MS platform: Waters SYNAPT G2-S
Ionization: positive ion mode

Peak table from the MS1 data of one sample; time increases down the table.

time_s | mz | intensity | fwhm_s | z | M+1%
351 | 242.158 | 1.4e3 | 30 | 1 | 14
351 | 256.069 | 1.0e3 | 8 | - | -
351 | 186.105 | 9.0e2 | 7 | - | -
351 | 279.172 | 8.1e2 | 9 | - | -
351 | 187.108 | 5.8e2 | 15 | - | -
352 | 253.130 | 1.1e3 | 9 | - | -
352 | 227.043 | 9.7e2 | 8 | - | -
352 | 279.170 | 8.2e2 | 15 | - | -
352 | 194.042 | 7.6e2 | 6 | - | -
352 | 230.096 | 6.6e2 | 10 | - | -
352 | 327.011 | 6.5e2 | 10 | - | -
352 | 229.118 | 6.3e2 | 10 | - | -
353 | 130.050 | 3.1e3 | 5 | 1 | 7
353 | 309.096 | 2.0e3 | 10 | 1 | 14
353 | 166.097 | 1.2e3 | 10 | - | -
353 | 233.052 | 1.1e3 | 5 | - | -
353 | 264.999 | 6.3e2 | 4 | - | -
353 | 174.124 | 5.4e2 | 26 | - | -
354 | 293.122 | 2.4e3 | 10 | 1 | 14
354 | 180.077 | 1.2e3 | 5 | - | -
354 | 227.139 | 7.9e2 | 20 | - | -
354 | 294.102 | 5.1e2 | 15 | - | -
355 | 152.082 | 2.3e3 | 6 | - | -
355 | 156.077 | 1.7e3 | 7 | - | -
355 | 309.094 | 1.5e3 | 16 | - | -
355 | 759.219 | 6.7e2 | 23 | - | -
355 | 459.136 | 5.7e2 | 5 | - | -
357 | 307.099 | 1.0e3 | 8 | - | -
357 | 125.071 | 6.9e2 | 11 | - | -
357 | 387.162 | 6.4e2 | 8 | - | -
357 | 475.109 | 5.2e2 | 6 | - | -
358 | 240.054 | 9.1e2 | 8 | - | -
358 | 383.096 | 7.1e2 | 9 | - | -
358 | 282.182 | 5.1e2 | 9 | - | -
359 | 381.175 | 8.1e2 | 9 | - | -
359 | 252.159 | 7.3e2 | 9 | - | -
360 | 283.140 | 2.3e3 | 20 | 1 | 22
360 | 230.158 | 2.1e3 | 35 | - | -
360 | 104.071 | 7.8e2 | 8 | - | -
360 | 239.139 | 7.6e2 | 13 | - | -
360 | 196.097 | 5.7e2 | 19 | - | -
360 | 271.060 | 5.2e2 | 9 | - | -
360 | 185.092 | 5.2e2 | 8 | - | -
360 | 136.014 | 5.2e2 | 11 | - | -
361 | 200.103 | 1.9e3 | 4 | - | -
361 | 153.041 | 1.8e3 | 5 | - | -
361 | 413.123 | 1.3e3 | 5 | - | -
361 | 127.051 | 1.1e3 | 6 | - | -
361 | 686.202 | 7.4e2 | 14 | 1 | 46
361 | 136.062 | 5.4e2 | 4 | - | -
361 | 142.086 | 5.2e2 | 23 | - | -
362 | 343.063 | 1.3e3 | 13 | 1 | 24
362 | 238.075 | 1.2e3 | 7 | 1 | 23
362 | 758.220 | 1.0e3 | 12 | - | -
362 | 305.111 | 1.0e3 | 8 | - | -
362 | 303.113 | 8.5e2 | 5 | - | -
362 | 280.166 | 8.0e2 | 22 | 1 | 15
362 | 134.097 | 7.3e2 | 8 | - | -
362 | 192.069 | 7.3e2 | 5 | - | -
362 | 242.114 | 5.7e2 | 5 | - | -
362 | 224.092 | 5.5e2 | 8 | - | -
362 | 214.119 | 5.5e2 | 22 | - | -
362 | 120.012 | 5.3e2 | 5 | - | -
363 | 200.011 | 2.2e3 | 5 | - | -
363 | 190.119 | 1.6e3 | 18 | - | -
363 | 159.029 | 1.5e3 | 5 | - | -
363 | 306.048 | 1.0e3 | 7 | - | -
363 | 144.044 | 1.0e3 | 6 | - | -
363 | 697.149 | 9.7e2 | 3 | - | -
363 | 269.124 | 7.0e2 | 8 | - | -
363 | 116.050 | 7.0e2 | 7 | - | -
363 | 323.112 | 6.2e2 | 5 | - | -
363 | 834.239 | 5.2e2 | 17 | - | -
364 | 202.071 | 1.1e3 | 9 | - | -
364 | 461.261 | 8.7e2 | 6 | - | -
364 | 347.071 | 8.2e2 | 9 | - | -
364 | 273.076 | 6.8e2 | 7 | - | -
364 | 832.239 | 6.6e2 | 13 | - | -
364 | 413.999 | 6.3e2 | 9 | - | -
364 | 159.076 | 5.1e2 | 6 | - | -
365 | 240.096 | 3.0e3 | 6 | - | -
365 | 155.082 | 1.7e3 | 17 | - | -
365 | 262.128 | 1.3e3 | 23 | - | -
365 | 256.069 | 1.2e3 | 5 | - | -
365 | 155.043 | 6.8e2 | 12 | - | -
365 | 760.219 | 6.6e2 | 19 | - | -
365 | 245.149 | 6.1e2 | 13 | - | -
365 | 481.178 | 5.6e2 | 7 | - | -
366 | 290.123 | 1.1e3 | 25 | - | -
366 | 173.092 | 9.8e2 | 10 | - | -
366 | 209.128 | 9.6e2 | 30 | - | -
366 | 685.203 | 9.1e2 | 23 | - | -
366 | 290.151 | 7.4e2 | 15 | - | -
366 | 486.503 | 7.1e2 | 47 | - | -
366 | 197.054 | 6.0e2 | 6 | - | -
366 | 263.137 | 5.5e2 | 5 | - | -
367 | 104.042 | 8.2e2 | 20 | - | -
367 | 298.092 | 5.2e2 | 11 | - | -
368 | 307.100 | 8.4e2 | 19 | - | -
369 | 309.096 | 2.2e3 | 6 | - | -
369 | 293.122 | 2.2e3 | 5 | - | -
369 | 229.129 | 1.7e3 | 5 | - | -
369 | 311.038 | 1.6e3 | 7 | - | -
369 | 327.012 | 9.5e2 | 5 | - | -
369 | 275.160 | 5.8e2 | 9 | - | -
370 | 334.176 | 8.2e2 | 20 | - | -
371 | 133.073 | 5.3e2 | 8 | - | -
373 | 136.048 | 8.0e2 | 18 | - | -
373 | 437.155 | 7.6e2 | 9 | - | -
373 | 305.303 | 7.1e2 | 35 | - | -
375 | 143.034 | 1.1e3 | 16 | - | -
376 | 265.155 | 1.5e3 | 12 | - | -
376 | 189.125 | 5.8e2 | 7 | - | -
377 | 202.071 | 1.2e3 | 7 | - | -
377 | 306.048 | 1.1e3 | 5 | - | -
377 | 239.139 | 1.0e3 | 5 | - | -
377 | 112.050 | 7.7e2 | 5 | - | -
377 | 758.224 | 7.5e2 | 16 | - | -
378 | 269.124 | 6.6e2 | 6 | - | -
378 | 347.071 | 5.1e2 | 5 | - | -
378 | 145.050 | 5.1e2 | 13 | - | -
379 | 204.069 | 1.3e3 | 6 | - | -
379 | 154.134 | 9.1e2 | 18 | - | -
380 | 326.088 | 1.6e3 | 7 | - | -
380 | 335.102 | 8.9e2 | 8 | - | -
381 | 395.097 | 1.2e3 | 14 | 1 | 23
381 | 461.258 | 9.6e2 | 5 | - | -
382 | 298.092 | 6.7e2 | 7 | - | -
383 | 592.296 | 2.0e3 | 7 | 1 | 49
383 | 263.146 | 1.6e3 | 17 | - | -
383 | 114.066 | 1.2e3 | 18 | - | -
383 | 310.177 | 6.2e2 | 27 | - | -
383 | 170.033 | 6.1e2 | 10 | - | -
383 | 133.073 | 5.5e2 | 8 | - | -
384 | 346.054 | 1.5e3 | 7 | - | -
384 | 203.139 | 1.1e3 | 7 | - | -
384 | 198.124 | 1.0e3 | 22 | - | -
385 | 244.129 | 1.2e3 | 19 | - | -
385 | 168.066 | 8.9e2 | 7 | - | -
385 | 217.154 | 7.7e2 | 23 | - | -
385 | 264.159 | 7.4e2 | 7 | - | -
386 | 100.076 | 7.6e2 | 9 | - | -
386 | 169.053 | 6.4e2 | 13 | - | -
387 | 242.159 | 8.5e2 | 13 | - | -
387 | 169.036 | 8.1e2 | 6 | - | -
387 | 192.124 | 6.4e2 | 7 | - | -
389 | 281.098 | 1.0e3 | 5 | - | -
389 | 242.158 | 9.5e2 | 31 | - | -
389 | 266.150 | 8.1e2 | 6 | 1 | 24
389 | 238.143 | 6.5e2 | 9 | - | -
389 | 316.211 | 5.9e2 | 8 | - | -
390 | 290.149 | 3.0e3 | 7 | 1 | 20
390 | 189.087 | 2.6e3 | 7 | 1 | 13
390 | 190.143 | 2.4e3 | 8 | 1 | 10
390 | 332.133 | 8.8e2 | 7 | - | -
390 | 243.145 | 7.4e2 | 14 | - | -
391 | 180.102 | 1.2e3 | 12 | - | -
392 | 382.109 | 1.1e3 | 5 | - | -
392 | 146.081 | 7.7e2 | 7 | - | -
393 | 279.134 | 2.5e3 | 8 | 1 | 20
393 | 211.144 | 1.7e3 | 5 | - | -
393 | 335.100 | 1.6e3 | 8 | - | -
393 | 319.127 | 1.2e3 | 19 | 1 | 25
393 | 138.054 | 8.0e2 | 9 | - | -
393 | 231.159 | 5.3e2 | 15 | - | -
394 | 271.060 | 1.7e3 | 8 | 1 | 21
394 | 251.139 | 1.5e3 | 25 | 1 | 25
394 | 283.140 | 8.6e2 | 8 | - | -
394 | 297.763 | 6.6e2 | 6 | - | -
394 | 297.689 | 5.9e2 | 7 | - | -
395 | 159.077 | 7.3e2 | 18 | - | -
395 | 144.113 | 7.1e2 | 6 | - | -
395 | 235.109 | 5.4e2 | 6 | - | -
396 | 190.119 | 2.6e3 | 9 | - | -
397 | 759.224 | 1.1e3 | 10 | - | -
397 | 167.070 | 8.2e2 | 5 | - | -
397 | 305.302 | 7.8e2 | 16 | - | -
397 | 298.093 | 6.6e2 | 10 | - | -
397 | 833.237 | 6.2e2 | 16 | - | -
397 | 246.079 | 5.6e2 | 9 | - | -
397 | 101.035 | 5.5e2 | 13 | - | -
398 | 112.076 | 8.7e2 | 7 | - | -
398 | 175.108 | 7.5e2 | 11 | - | -
398 | 228.069 | 7.1e2 | 6 | - | -
399 | 104.070 | 2.5e3 | 8 | - | -
399 | 111.055 | 1.2e3 | 7 | - | -
399 | 245.113 | 1.0e3 | 8 | - | -
401 | 346.222 | 2.0e3 | 9 | 1 | 23
402 | 316.212 | 1.6e3 | 6 | - | -
402 | 273.108 | 1.5e3 | 5 | - | -
402 | 230.114 | 1.5e3 | 18 | - | -
402 | 141.066 | 1.3e3 | 6 | - | -
402 | 315.166 | 9.9e2 | 6 | - | -
402 | 132.065 | 9.7e2 | 6 | - | -
402 | 310.176 | 8.0e2 | 9 | - | -
402 | 343.161 | 6.6e2 | 23 | - | -
402 | 687.198 | 5.9e2 | 14 | - | -
403 | 156.102 | 2.5e3 | 9 | 1 | 13
403 | 367.148 | 2.3e3 | 15 | 1 | 20
403 | 273.180 | 1.3e3 | 12 | 1 | 23
